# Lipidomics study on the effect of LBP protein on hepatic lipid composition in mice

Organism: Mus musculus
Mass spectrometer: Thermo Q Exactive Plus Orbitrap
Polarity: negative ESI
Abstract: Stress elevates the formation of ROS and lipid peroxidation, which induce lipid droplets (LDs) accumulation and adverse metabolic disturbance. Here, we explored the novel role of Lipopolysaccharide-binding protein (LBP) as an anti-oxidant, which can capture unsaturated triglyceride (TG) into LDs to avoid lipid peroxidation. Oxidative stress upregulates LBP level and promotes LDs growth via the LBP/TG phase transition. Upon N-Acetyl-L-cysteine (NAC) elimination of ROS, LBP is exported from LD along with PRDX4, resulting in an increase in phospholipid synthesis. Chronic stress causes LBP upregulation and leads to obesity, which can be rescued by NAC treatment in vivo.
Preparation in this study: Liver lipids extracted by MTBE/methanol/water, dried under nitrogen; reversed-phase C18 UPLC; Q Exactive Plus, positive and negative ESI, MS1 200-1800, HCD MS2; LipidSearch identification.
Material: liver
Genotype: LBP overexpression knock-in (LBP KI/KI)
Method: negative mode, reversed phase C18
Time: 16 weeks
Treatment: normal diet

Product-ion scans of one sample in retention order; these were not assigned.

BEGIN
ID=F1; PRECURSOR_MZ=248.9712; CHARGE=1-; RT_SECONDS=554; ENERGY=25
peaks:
{112.984, 33},
{144.892, 12},
{248.971, 999}
END

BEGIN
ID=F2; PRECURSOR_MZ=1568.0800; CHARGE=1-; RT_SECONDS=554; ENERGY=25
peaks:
{86.729, 151},
{152.994, 398},
{283.262, 999},
{301.558, 454},
{303.229, 333},
{419.256, 873},
{437.265, 205},
{723.498, 785},
{810.518, 713}
END

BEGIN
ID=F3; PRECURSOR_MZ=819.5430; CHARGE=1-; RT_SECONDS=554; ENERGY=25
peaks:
{94.790, 414},
{120.259, 342},
{132.548, 332},
{142.485, 320},
{168.025, 366},
{301.523, 999},
{301.562, 732},
{652.415, 357}
END

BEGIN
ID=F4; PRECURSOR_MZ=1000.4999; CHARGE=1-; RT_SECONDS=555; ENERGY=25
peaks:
{87.862, 38},
{108.085, 37},
{121.027, 35},
{146.959, 190},
{174.954, 999},
{229.868, 43},
{242.942, 93},
{280.124, 36},
{395.994, 48},
{496.392, 44}
END

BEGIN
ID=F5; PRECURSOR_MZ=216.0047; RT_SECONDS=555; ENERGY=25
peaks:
{144.007, 999}
END

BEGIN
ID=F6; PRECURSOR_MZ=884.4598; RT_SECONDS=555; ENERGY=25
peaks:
{126.903, 999},
{255.228, 47},
{279.230, 158},
{735.733, 46},
{742.536, 64}
END

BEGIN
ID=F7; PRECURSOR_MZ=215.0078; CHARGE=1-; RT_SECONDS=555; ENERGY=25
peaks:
{214.959, 8},
{215.008, 999},
{215.056, 6}
END

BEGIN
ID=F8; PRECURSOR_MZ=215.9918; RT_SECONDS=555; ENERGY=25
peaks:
{144.007, 21},
{215.992, 999}
END

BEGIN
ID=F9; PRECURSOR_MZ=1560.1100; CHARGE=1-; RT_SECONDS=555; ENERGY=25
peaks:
{82.503, 31},
{255.231, 349},
{279.231, 999},
{480.306, 59},
{742.535, 911},
{802.552, 45}
END

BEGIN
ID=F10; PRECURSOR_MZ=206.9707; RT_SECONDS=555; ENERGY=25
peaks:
{118.991, 149},
{162.981, 999},
{206.971, 441}
END

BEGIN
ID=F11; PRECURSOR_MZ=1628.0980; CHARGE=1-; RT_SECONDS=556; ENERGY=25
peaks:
{78.658, 63},
{101.499, 69},
{102.101, 69},
{110.983, 68},
{112.984, 999},
{120.341, 64},
{129.737, 71},
{227.301, 202},
{234.929, 73},
{255.230, 78},
{279.230, 205},
{301.537, 111},
{562.191, 90},
{900.279, 70}
END

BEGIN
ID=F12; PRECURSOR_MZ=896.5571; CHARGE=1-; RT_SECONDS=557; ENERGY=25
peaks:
{112.984, 999}
END

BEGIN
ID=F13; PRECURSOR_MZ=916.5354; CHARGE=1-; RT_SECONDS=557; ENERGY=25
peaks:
{88.986, 57},
{96.958, 54},
{102.987, 71},
{115.918, 75},
{117.039, 62},
{130.982, 443},
{158.977, 999},
{247.173, 53},
{343.339, 57},
{364.380, 57},
{458.538, 65},
{731.329, 56}
END

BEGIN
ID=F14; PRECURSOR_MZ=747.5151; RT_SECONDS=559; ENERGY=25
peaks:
{152.994, 97},
{168.021, 80},
{255.233, 297},
{259.131, 55},
{281.246, 999},
{325.781, 61},
{470.757, 63},
{687.538, 212},
{701.475, 100},
{747.517, 637}
END

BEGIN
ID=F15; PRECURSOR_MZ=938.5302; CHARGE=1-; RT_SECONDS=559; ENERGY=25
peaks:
{112.984, 999},
{180.971, 86}
END

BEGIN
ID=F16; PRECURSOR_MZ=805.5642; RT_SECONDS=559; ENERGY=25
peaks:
{97.891, 46},
{110.922, 55},
{182.961, 56},
{255.232, 330},
{256.235, 351},
{257.238, 122},
{279.231, 870},
{280.234, 999},
{281.237, 553},
{282.239, 94},
{490.811, 56},
{677.340, 68},
{744.538, 211},
{745.543, 689}
END

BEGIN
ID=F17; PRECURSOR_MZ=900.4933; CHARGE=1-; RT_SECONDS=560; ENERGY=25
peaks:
{102.083, 90},
{110.911, 111},
{130.040, 89},
{152.994, 243},
{283.261, 221},
{303.232, 170},
{398.343, 93},
{419.252, 196},
{499.897, 115},
{546.278, 262},
{832.503, 999},
{854.472, 310},
{900.498, 297}
END

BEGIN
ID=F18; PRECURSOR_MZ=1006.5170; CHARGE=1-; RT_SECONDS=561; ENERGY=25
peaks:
{112.984, 999},
{122.128, 76},
{180.970, 111},
{197.192, 103},
{234.162, 90},
{359.176, 82},
{533.230, 81},
{575.485, 82},
{614.146, 83},
{684.845, 79},
{870.466, 137}
END

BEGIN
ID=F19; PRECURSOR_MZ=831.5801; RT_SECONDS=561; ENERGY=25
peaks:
{91.012, 77},
{95.051, 64},
{104.939, 69},
{114.971, 77},
{136.830, 75},
{279.231, 672},
{280.234, 999},
{281.241, 627},
{282.250, 402},
{283.252, 238},
{718.066, 75},
{763.504, 84},
{770.555, 169},
{771.560, 583}
END

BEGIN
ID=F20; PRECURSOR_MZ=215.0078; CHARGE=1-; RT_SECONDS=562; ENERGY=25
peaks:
{214.958, 8},
{215.008, 999},
{215.127, 5}
END

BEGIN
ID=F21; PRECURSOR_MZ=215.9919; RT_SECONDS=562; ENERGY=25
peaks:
{144.007, 22},
{215.992, 999}
END

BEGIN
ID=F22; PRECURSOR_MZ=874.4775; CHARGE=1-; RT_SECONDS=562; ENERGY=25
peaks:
{82.055, 32},
{112.984, 56},
{255.231, 340},
{259.241, 57},
{303.231, 999},
{452.275, 107},
{542.170, 40},
{738.504, 775},
{806.490, 83}
END

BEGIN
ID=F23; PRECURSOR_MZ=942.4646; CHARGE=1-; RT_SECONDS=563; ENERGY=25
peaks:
{82.055, 33},
{110.918, 35},
{112.984, 314},
{136.908, 36},
{158.977, 53},
{255.231, 373},
{259.240, 45},
{303.231, 999},
{371.942, 39},
{452.277, 74},
{542.166, 42},
{575.001, 39},
{738.503, 927},
{806.488, 131}
END

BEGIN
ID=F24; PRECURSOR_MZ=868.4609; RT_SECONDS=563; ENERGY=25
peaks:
{126.903, 61},
{166.907, 39},
{255.231, 82},
{279.991, 42},
{297.998, 235},
{303.229, 266},
{385.187, 45},
{419.151, 55},
{433.185, 191},
{490.218, 45},
{515.197, 37},
{536.227, 428},
{584.227, 182},
{868.461, 999}
END

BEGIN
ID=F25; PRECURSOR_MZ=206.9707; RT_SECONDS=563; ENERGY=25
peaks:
{118.991, 149},
{121.028, 33},
{162.981, 999},
{206.971, 443}
END

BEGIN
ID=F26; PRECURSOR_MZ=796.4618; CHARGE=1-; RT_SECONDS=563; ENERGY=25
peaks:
{98.925, 34},
{111.104, 31},
{140.008, 44},
{186.973, 34},
{255.231, 389},
{259.241, 50},
{303.230, 999},
{307.952, 37},
{361.188, 51},
{452.278, 68},
{738.505, 361},
{778.113, 40},
{796.461, 418}
END

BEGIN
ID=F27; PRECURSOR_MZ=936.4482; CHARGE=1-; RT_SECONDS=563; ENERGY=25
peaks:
{108.872, 41},
{146.959, 84},
{174.955, 340},
{255.231, 90},
{297.999, 107},
{303.231, 141},
{349.169, 46},
{433.184, 143},
{460.807, 49},
{536.227, 214},
{584.229, 101},
{868.460, 999},
{873.596, 49}
END

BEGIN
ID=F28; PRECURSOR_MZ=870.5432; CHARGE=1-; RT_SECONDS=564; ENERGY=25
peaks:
{109.003, 33},
{112.984, 999},
{143.049, 32},
{294.130, 31},
{829.609, 47}
END

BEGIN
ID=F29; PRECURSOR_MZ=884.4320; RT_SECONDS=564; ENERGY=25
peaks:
{78.957, 106},
{96.958, 530},
{126.903, 260},
{285.976, 257},
{303.228, 133},
{480.811, 93},
{506.192, 127},
{508.209, 438},
{524.203, 132},
{552.200, 999},
{600.198, 199},
{715.103, 91},
{792.426, 759},
{884.422, 164}
END

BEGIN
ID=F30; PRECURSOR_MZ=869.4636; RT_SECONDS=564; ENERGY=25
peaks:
{107.870, 87},
{110.924, 119},
{214.229, 108},
{297.999, 220},
{303.230, 220},
{304.233, 125},
{433.187, 173},
{434.194, 127},
{517.695, 85},
{536.231, 197},
{537.230, 175},
{584.241, 127},
{585.233, 105},
{869.463, 999}
END

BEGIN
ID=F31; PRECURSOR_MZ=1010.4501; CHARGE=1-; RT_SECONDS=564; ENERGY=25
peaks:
{92.919, 83},
{112.984, 745},
{203.042, 89},
{255.231, 236},
{303.231, 759},
{357.014, 88},
{452.274, 85},
{470.253, 84},
{686.733, 87},
{738.503, 999},
{806.490, 342}
END

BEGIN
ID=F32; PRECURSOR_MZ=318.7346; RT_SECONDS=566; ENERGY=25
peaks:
{89.283, 12},
{92.290, 14},
{93.171, 13},
{98.366, 13},
{110.930, 15},
{152.155, 13},
{167.359, 12},
{301.548, 37},
{318.735, 999}
END

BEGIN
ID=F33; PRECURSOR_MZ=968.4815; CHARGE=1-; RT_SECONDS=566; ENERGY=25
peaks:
{79.085, 40},
{97.855, 41},
{112.984, 325},
{255.231, 70},
{281.246, 293},
{303.230, 856},
{329.245, 150},
{344.234, 42},
{422.509, 46},
{478.285, 50},
{764.517, 999},
{832.503, 239},
{900.474, 49}
END

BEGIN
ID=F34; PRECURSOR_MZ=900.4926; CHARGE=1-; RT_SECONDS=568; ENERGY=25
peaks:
{112.984, 98},
{259.241, 47},
{281.247, 344},
{303.231, 999},
{329.246, 39},
{478.289, 96},
{764.519, 731},
{832.505, 149}
END

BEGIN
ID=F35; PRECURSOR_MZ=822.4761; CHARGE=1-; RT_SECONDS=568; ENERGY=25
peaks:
{144.876, 82},
{259.243, 94},
{281.247, 400},
{303.231, 999},
{361.191, 98},
{522.980, 79},
{764.518, 359},
{822.470, 457}
END

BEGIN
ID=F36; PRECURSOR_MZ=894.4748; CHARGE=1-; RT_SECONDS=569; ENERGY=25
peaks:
{112.984, 197},
{126.903, 118},
{150.929, 70},
{230.241, 96},
{279.988, 65},
{281.250, 87},
{298.001, 264},
{303.231, 240},
{401.115, 66},
{433.188, 233},
{549.960, 74},
{562.240, 474},
{584.229, 134},
{894.476, 999}
END

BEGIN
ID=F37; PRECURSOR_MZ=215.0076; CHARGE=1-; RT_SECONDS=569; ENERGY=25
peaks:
{215.008, 999},
{215.047, 5},
{215.057, 8}
END

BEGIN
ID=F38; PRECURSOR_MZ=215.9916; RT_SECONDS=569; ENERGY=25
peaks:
{144.007, 23},
{215.992, 999}
END

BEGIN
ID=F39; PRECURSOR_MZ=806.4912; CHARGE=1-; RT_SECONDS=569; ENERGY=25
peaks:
{133.959, 72},
{255.231, 395},
{259.242, 93},
{280.237, 81},
{303.231, 999},
{392.103, 79},
{452.277, 92},
{459.939, 103},
{694.477, 91},
{738.505, 427}
END

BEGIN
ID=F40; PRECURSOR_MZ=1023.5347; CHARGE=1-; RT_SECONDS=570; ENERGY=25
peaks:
{222.998, 34},
{241.010, 122},
{283.262, 139},
{305.246, 144},
{419.253, 94},
{581.308, 70},
{887.561, 999}
END

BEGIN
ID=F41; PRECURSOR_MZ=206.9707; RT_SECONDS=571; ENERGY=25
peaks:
{118.991, 158},
{121.028, 35},
{162.981, 999},
{164.894, 30},
{206.971, 478}
END

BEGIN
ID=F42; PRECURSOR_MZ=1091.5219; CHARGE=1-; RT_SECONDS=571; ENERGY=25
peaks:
{98.117, 68},
{102.955, 111},
{209.820, 71},
{241.010, 152},
{283.264, 103},
{305.246, 93},
{330.980, 201},
{398.966, 219},
{581.310, 80},
{887.561, 999}
END

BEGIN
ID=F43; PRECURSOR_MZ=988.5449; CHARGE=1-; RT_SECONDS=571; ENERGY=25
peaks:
{90.019, 67},
{112.984, 999},
{180.971, 82},
{568.052, 72},
{676.227, 103}
END

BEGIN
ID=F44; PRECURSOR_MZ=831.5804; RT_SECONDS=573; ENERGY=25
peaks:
{172.955, 41},
{183.174, 44},
{255.231, 300},
{256.234, 269},
{257.237, 151},
{305.246, 714},
{306.250, 999},
{307.252, 437},
{308.255, 121},
{400.485, 51},
{481.312, 61},
{770.552, 178},
{771.560, 626}
END

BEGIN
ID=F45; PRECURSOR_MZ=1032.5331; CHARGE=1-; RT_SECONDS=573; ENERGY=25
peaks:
{92.918, 33},
{110.920, 38},
{112.984, 999},
{136.908, 71},
{144.871, 47},
{180.971, 115},
{211.834, 35},
{371.226, 39},
{944.644, 34}
END

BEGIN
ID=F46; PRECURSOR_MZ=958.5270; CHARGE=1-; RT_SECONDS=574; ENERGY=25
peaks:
{118.964, 51},
{146.959, 378},
{174.954, 999},
{295.683, 52},
{297.862, 60},
{842.740, 47},
{890.584, 53}
END

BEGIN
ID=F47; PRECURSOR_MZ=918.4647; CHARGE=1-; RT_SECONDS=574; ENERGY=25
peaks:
{112.984, 352},
{255.230, 323},
{275.865, 59},
{279.231, 999},
{366.422, 54},
{714.504, 817},
{782.484, 150}
END

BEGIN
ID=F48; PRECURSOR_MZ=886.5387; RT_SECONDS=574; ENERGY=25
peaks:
{102.955, 999},
{144.881, 89},
{152.994, 122},
{223.000, 77},
{241.011, 183},
{283.263, 160},
{284.265, 108},
{303.231, 164},
{305.245, 98},
{469.018, 74},
{581.306, 126},
{611.182, 73},
{762.045, 75},
{886.548, 827}
END

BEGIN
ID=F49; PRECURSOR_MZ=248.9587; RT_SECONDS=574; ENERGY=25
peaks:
{112.984, 999},
{180.911, 222}
END

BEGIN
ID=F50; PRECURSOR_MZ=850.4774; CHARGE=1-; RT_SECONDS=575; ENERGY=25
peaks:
{112.984, 64},
{255.231, 321},
{279.231, 999},
{452.277, 64},
{714.503, 676},
{782.490, 92}
END

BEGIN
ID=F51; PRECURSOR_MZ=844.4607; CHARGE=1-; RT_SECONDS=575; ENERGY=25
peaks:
{85.067, 51},
{96.958, 106},
{241.093, 57},
{255.232, 109},
{269.246, 84},
{279.232, 256},
{283.242, 96},
{297.998, 136},
{327.231, 156},
{409.188, 172},
{536.226, 339},
{560.229, 116},
{776.512, 159},
{844.461, 999}
END

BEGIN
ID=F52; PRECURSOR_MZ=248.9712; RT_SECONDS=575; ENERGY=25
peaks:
{112.984, 543},
{180.911, 110},
{248.971, 999}
END

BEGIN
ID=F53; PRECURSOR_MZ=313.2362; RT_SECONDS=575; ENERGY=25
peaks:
{75.007, 260},
{84.922, 30},
{177.172, 40},
{201.110, 34},
{216.073, 29},
{244.886, 46},
{255.231, 103},
{259.095, 34},
{269.051, 34},
{269.209, 77},
{313.236, 999}
END

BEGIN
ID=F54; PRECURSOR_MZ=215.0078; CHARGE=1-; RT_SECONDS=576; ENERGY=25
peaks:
{214.959, 9},
{215.008, 999}
END

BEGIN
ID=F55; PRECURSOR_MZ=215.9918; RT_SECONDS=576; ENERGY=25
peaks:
{144.007, 19},
{172.002, 5},
{215.992, 999}
END

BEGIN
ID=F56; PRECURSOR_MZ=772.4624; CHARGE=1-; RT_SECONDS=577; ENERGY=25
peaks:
{87.025, 58},
{231.082, 85},
{255.230, 301},
{279.230, 999},
{283.241, 341},
{327.230, 772},
{444.285, 81},
{452.274, 76},
{462.296, 222},
{584.572, 65},
{714.500, 292},
{772.464, 345}
END

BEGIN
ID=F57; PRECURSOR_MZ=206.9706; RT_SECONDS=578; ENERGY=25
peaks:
{118.991, 131},
{121.028, 39},
{162.981, 999},
{164.894, 38},
{206.971, 435}
END

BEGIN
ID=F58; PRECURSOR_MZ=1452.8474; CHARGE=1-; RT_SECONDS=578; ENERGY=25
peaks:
{87.007, 403},
{144.877, 340},
{158.046, 433},
{191.825, 416},
{192.976, 312},
{279.231, 515},
{295.309, 327},
{306.081, 999},
{378.282, 382},
{395.821, 329},
{590.595, 340},
{602.002, 340},
{653.688, 324}
END

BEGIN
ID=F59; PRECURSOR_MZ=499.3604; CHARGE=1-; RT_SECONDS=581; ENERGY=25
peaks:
{125.095, 913},
{187.095, 439},
{230.882, 65},
{243.122, 339},
{255.231, 999},
{261.132, 606},
{294.885, 62},
{399.936, 58},
{499.364, 349}
END

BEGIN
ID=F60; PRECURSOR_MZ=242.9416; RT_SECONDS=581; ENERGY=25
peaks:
{146.959, 269},
{174.954, 999}
END

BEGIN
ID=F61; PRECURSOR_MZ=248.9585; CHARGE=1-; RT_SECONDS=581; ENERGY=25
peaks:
{112.984, 999},
{136.908, 31},
{180.910, 205}
END

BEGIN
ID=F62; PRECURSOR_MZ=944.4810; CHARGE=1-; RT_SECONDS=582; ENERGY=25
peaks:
{83.903, 48},
{112.984, 336},
{125.098, 46},
{139.976, 48},
{236.101, 48},
{279.231, 999},
{281.247, 281},
{478.293, 65},
{740.520, 912},
{808.506, 167},
{811.794, 60}
END

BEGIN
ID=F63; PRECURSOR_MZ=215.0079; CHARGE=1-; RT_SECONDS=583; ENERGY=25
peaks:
{214.958, 8},
{215.008, 999}
END

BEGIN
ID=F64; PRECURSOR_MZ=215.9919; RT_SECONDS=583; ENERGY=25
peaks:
{144.007, 25},
{215.992, 999}
END

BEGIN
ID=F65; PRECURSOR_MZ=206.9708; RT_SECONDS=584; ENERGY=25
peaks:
{118.991, 154},
{121.028, 44},
{162.981, 999},
{164.894, 42},
{206.971, 457}
END

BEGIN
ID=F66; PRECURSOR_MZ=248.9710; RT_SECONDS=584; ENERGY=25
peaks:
{112.984, 999},
{180.911, 190},
{248.971, 945}
END

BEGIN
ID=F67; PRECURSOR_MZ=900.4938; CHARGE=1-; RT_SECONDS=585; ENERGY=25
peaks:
{112.984, 90},
{251.719, 62},
{257.225, 92},
{283.263, 474},
{301.215, 953},
{303.232, 95},
{399.789, 89},
{764.521, 999},
{832.503, 253},
{833.283, 69}
END

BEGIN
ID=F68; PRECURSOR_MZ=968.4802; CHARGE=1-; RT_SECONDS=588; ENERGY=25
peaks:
{112.984, 454},
{166.939, 107},
{283.261, 392},
{301.214, 615},
{329.246, 302},
{384.808, 111},
{480.307, 140},
{589.861, 123},
{686.499, 119},
{764.522, 999},
{832.502, 191}
END

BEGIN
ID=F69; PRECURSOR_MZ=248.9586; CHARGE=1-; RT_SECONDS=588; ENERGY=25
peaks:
{112.984, 999},
{180.911, 206}
END

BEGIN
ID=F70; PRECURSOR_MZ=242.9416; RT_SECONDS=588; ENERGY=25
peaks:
{146.959, 272},
{174.954, 999}
END

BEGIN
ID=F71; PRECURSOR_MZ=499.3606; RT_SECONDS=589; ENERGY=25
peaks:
{97.064, 58},
{125.095, 909},
{158.976, 77},
{169.087, 77},
{174.953, 62},
{187.095, 417},
{226.962, 74},
{227.737, 59},
{243.121, 328},
{255.231, 999},
{261.132, 521},
{294.884, 153},
{294.947, 61},
{499.362, 349}
END

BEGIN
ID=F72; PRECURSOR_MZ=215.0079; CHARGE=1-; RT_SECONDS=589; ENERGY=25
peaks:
{214.958, 7},
{215.008, 999},
{215.047, 6},
{215.056, 7}
END

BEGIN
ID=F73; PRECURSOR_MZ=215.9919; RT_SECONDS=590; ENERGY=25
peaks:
{144.007, 22},
{215.991, 999}
END

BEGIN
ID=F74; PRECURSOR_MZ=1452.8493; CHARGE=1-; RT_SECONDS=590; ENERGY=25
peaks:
{167.163, 840},
{306.080, 920},
{308.994, 999},
{328.942, 690},
{412.432, 908},
{615.649, 766},
{681.447, 868},
{766.437, 841}
END

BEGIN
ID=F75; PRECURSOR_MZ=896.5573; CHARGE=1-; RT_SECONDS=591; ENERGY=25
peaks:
{85.865, 75},
{102.955, 75},
{112.984, 999},
{126.082, 82},
{459.271, 88},
{710.590, 88}
END

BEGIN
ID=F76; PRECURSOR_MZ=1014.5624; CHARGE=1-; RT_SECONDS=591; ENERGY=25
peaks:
{112.984, 999},
{174.954, 54},
{180.971, 79}
END

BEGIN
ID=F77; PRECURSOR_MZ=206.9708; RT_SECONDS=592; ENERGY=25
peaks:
{118.991, 160},
{162.981, 999},
{164.894, 44},
{206.971, 446}
END

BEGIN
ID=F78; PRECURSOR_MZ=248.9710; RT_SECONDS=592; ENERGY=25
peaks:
{112.984, 822},
{180.910, 163},
{248.971, 999}
END

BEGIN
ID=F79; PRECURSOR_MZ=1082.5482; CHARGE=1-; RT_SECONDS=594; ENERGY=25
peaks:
{112.984, 999},
{180.971, 99},
{248.896, 33},
{248.958, 40}
END

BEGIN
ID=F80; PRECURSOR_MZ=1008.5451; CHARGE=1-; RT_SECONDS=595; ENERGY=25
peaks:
{110.927, 36},
{118.964, 68},
{146.959, 380},
{148.149, 36},
{148.163, 35},
{174.954, 999},
{228.234, 69},
{383.990, 31}
END

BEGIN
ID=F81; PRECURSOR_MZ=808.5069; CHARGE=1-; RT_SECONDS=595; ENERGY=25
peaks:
{255.232, 320},
{268.247, 52},
{279.230, 98},
{305.246, 999},
{346.987, 57},
{452.275, 86},
{540.176, 58},
{579.554, 51},
{740.519, 494}
END

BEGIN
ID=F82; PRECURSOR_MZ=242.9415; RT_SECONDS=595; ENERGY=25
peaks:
{146.959, 280},
{174.954, 999}
END

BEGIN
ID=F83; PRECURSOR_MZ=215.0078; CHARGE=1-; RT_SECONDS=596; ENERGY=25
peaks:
{214.958, 9},
{215.008, 999}
END

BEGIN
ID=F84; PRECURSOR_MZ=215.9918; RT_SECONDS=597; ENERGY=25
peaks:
{144.007, 24},
{215.991, 999}
END

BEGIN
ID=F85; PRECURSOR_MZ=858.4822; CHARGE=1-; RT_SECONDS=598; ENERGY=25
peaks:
{112.983, 64},
{141.139, 53},
{303.230, 999},
{329.246, 103},
{383.432, 41},
{418.269, 70},
{418.483, 56},
{432.300, 52},
{436.280, 136},
{468.027, 47},
{539.700, 48},
{722.507, 651},
{790.519, 119}
END

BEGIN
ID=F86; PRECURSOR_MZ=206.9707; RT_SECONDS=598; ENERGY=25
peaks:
{118.991, 141},
{121.028, 40},
{162.981, 999},
{164.894, 42},
{206.971, 419}
END

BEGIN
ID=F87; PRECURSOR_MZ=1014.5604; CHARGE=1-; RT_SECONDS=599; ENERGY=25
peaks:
{110.935, 58},
{112.984, 999},
{131.064, 49},
{142.032, 54},
{180.971, 87},
{189.916, 47},
{513.228, 56},
{591.307, 56},
{727.193, 62},
{769.439, 48},
{878.486, 95},
{881.323, 53}
END

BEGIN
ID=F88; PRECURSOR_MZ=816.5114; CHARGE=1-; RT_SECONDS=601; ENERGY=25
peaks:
{168.041, 55},
{279.231, 199},
{303.231, 999},
{329.246, 383},
{436.280, 73},
{462.295, 130},
{748.526, 596},
{756.555, 124}
END

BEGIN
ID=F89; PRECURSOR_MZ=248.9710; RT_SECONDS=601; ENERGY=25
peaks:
{112.984, 999},
{180.911, 181},
{248.971, 853}
END

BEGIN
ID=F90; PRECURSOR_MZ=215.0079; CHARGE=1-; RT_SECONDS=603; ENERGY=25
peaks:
{214.960, 5},
{214.969, 5},
{215.008, 999},
{215.047, 6},
{215.057, 9},
{215.127, 6}
END

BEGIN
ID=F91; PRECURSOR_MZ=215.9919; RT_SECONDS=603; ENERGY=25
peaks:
{144.007, 21},
{215.992, 999}
END
